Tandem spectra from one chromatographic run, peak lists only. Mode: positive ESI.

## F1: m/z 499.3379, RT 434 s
s >30% at m/z 497.2845.
m 5-30% at m/z 98.9837	140.1024	150.0680	184.0603	210.0791	297.1848	477.8687	496.5549.
w <5% at m/z 116.1078	369.0197	376.9762	450.3040	490.2950.

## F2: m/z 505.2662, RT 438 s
s >30% at m/z 136.0542	138.0516.
m 5-30% at m/z 124.1156	162.0688	164.0749	218.1347	505.2679.
w <5% at m/z 138.0295	174.0851	175.0367	191.0295	313.2426	424.1436	486.3612.

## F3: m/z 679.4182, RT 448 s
s >30% at m/z 184.0737	679.4188.
m 5-30% at m/z 185.0761.
w <5% at m/z 109.0672	125.0025	184.0094	338.1988.

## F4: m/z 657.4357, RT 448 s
s >30% at m/z 267.1212	323.1838	527.3021.
m 5-30% at m/z 101.0601	151.0751	155.0816	219.1722	259.1682	268.1286	324.1872	379.2509	415.1768	433.1722	471.2424.

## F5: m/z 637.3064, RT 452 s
s >30% at m/z 337.0251	393.0862	525.1802	581.2413	582.2468.
m 5-30% at m/z 147.1185	239.0469	338.0289	394.0876	469.1167	526.1817	583.2509	637.3057.
w <5% at m/z 295.1100.

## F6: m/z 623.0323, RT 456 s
s >30% at m/z 477.9890	540.0070	558.0168	623.0327.
m 5-30% at m/z 289.9420	331.9533	351.9596	393.9700	413.9781	415.9731	455.9880	457.9865	475.9937	541.0097.

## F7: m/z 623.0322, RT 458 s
s >30% at m/z 477.9879	540.0062	558.0169	623.0325.
m 5-30% at m/z 289.9424	331.9532	351.9597	393.9696	413.9760	415.9707	455.9870	457.9850	475.9945	541.0096.

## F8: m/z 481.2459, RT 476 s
s >30% at m/z 481.2486.
m 5-30% at m/z 133.1018	178.1209	228.2665	243.2877	256.2977	301.1819	339.2801	340.2917	341.3057	341.4016	425.1874.

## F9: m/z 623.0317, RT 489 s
s >30% at m/z 477.9881	540.0055	558.0168	623.0308.
m 5-30% at m/z 331.9528	333.9489	351.9572	393.9709	413.9755	415.9731	455.9877	457.9822	475.9933	541.0085.

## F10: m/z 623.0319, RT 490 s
s >30% at m/z 477.9884	540.0060	558.0148	623.0326.
m 5-30% at m/z 289.9433	331.9537	351.9604	393.9702	413.9768	415.9718	455.9859	457.9843	475.9949	541.0108.

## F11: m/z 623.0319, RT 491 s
s >30% at m/z 477.9887	540.0060	558.0180	623.0334.
m 5-30% at m/z 289.9456	331.9529	351.9588	393.9704	413.9754	415.9715	455.9865	457.9849	475.9942	541.0101.

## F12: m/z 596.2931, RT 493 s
s >30% at m/z 596.2921.
m 5-30% at m/z 497.2750	592.6689	593.6793	594.6794.
w <5% at m/z 161.0972	282.2764	341.3989	345.2869	356.0695	441.2170	498.2785	537.6144	593.3423.

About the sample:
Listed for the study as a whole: Trachymyrmex septentrionalis, Trichoderma sp. JKS1884
Mass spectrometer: maXis
Study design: Fungus gardens of the fungus-growing ant Trachymyrmex septentrionalis were treated with Trichoderma sp. JKS1884 or PBS control or left untreated (dry), with or without ants. Fungus garden and ant extracts were sampled at day 0, 2 and 4 to follow metabolite changes during colonization.
Treatment: PBS control
Extract: dichloromethane:methanol 2:1
Time: day 0
Material: ants
Dataset: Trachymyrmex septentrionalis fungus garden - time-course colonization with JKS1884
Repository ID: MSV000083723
